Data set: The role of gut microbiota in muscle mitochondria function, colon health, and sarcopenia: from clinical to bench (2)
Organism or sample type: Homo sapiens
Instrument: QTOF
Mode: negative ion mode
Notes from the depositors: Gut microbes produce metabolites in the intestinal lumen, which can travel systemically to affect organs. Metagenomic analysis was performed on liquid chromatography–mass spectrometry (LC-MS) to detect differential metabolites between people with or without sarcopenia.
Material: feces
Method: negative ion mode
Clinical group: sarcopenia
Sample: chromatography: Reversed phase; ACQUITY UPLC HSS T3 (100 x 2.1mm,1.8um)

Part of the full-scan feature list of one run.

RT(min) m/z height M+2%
4.85 492.256 1.7e3 -
4.85 445.190 1.5e3 -
4.85 527.228 1.0e3 -
4.85 387.184 9.8e2 -
4.85 238.108 9.6e2 -
4.85 505.249 9.4e2 -
4.85 508.327 6.2e2 -
4.85 550.184 4.8e2 -
4.85 571.217 4.8e2 -
4.85 565.267 3.8e2 -
4.85 158.847 3.1e2 -
4.86 193.816 4.4e2 -
4.86 215.129 4.0e2 -
4.87 315.134 6.3e2 -
4.87 543.341 4.2e2 -
4.87 501.207 3.7e2 -
4.88 347.160 1.1e3 -
4.88 567.388 7.6e2 -
4.88 570.362 3.6e2 -
4.88 165.056 3.5e2 -
4.88 119.037 2.4e2 -
4.88 376.103 1.3e3 -
4.88 479.227 7.3e2 -
4.88 349.084 5.7e2 -
4.89 313.108 7.8e2 -
4.89 459.168 5.3e2 -
4.89 203.832 5.0e2 -
4.89 363.144 4.3e2 -
4.89 413.164 4.2e2 -
4.89 125.874 3.9e2 -
4.89 232.059 2.5e2 -
4.90 209.949 1.3e3 -
4.90 259.025 7.2e2 -
4.90 565.321 5.6e2 -
4.90 229.082 4.1e2 -
4.90 386.200 3.7e2 -
4.90 201.025 3.3e2 -
4.90 253.827 3.1e2 -
4.91 522.306 1.6e3 -
4.91 243.899 5.0e2 -
4.91 258.819 4.6e2 -
4.91 306.069 3.7e2 -
4.91 179.841 3.4e2 -
4.91 201.888 3.0e2 -
4.92 256.822 3.7e2 -
4.92 485.219 3.6e2 -
4.92 166.865 3.2e2 -
4.93 287.176 1.8e3 -
4.93 399.168 1.8e3 -
4.93 331.166 1.7e3 -
4.93 426.187 1.2e3 -
4.93 138.019 1.0e3 -
4.93 301.144 8.3e2 -
4.93 364.139 6.7e2 -
4.93 349.175 6.7e2 -
4.93 584.341 5.8e2 -
4.93 337.121 4.0e2 -
4.93 170.028 1.6e3 -
4.93 500.202 1.0e3 -
4.93 546.253 6.5e2 -
4.93 401.167 5.8e2 -
4.94 544.338 4.8e2 -
4.94 194.956 3.1e2 -
4.95 413.891 1.6e3 84
4.95 164.005 5.7e2 -
4.95 304.053 4.7e2 -
4.95 197.903 4.1e2 -
4.95 268.953 3.9e2 -
4.95 472.005 3.8e2 -
4.96 516.891 1.7e3 -
4.96 298.035 5.8e2 -
4.96 551.233 5.4e2 -
4.96 437.035 5.4e2 -
4.96 337.033 4.6e2 -
4.96 417.886 4.3e2 -
4.97 195.004 8.7e2 -
4.97 388.033 8.0e2 -
4.97 634.288 6.5e2 -
4.97 162.997 4.6e2 -
4.97 621.298 3.8e2 -
4.98 141.017 6.9e2 -
4.98 303.044 5.4e2 -
4.98 305.061 5.3e2 -
4.98 272.092 5.0e2 -
4.98 390.029 3.2e2 -
4.98 173.013 3.1e2 -
4.98 508.326 1.8e3 -
4.99 413.199 1.7e3 -
4.99 463.232 7.4e2 -
4.99 158.847 3.9e2 -
5.00 343.084 8.7e2 -
5.02 512.248 6.7e2 -
5.02 485.228 4.6e2 -
5.03 349.000 3.3e2 -
5.03 119.948 2.8e2 -
5.03 201.113 1.4e3 -
5.03 568.120 1.3e3 91
5.03 815.565 8.4e2 -
5.03 432.241 8.1e2 -
5.03 532.143 7.2e2 -
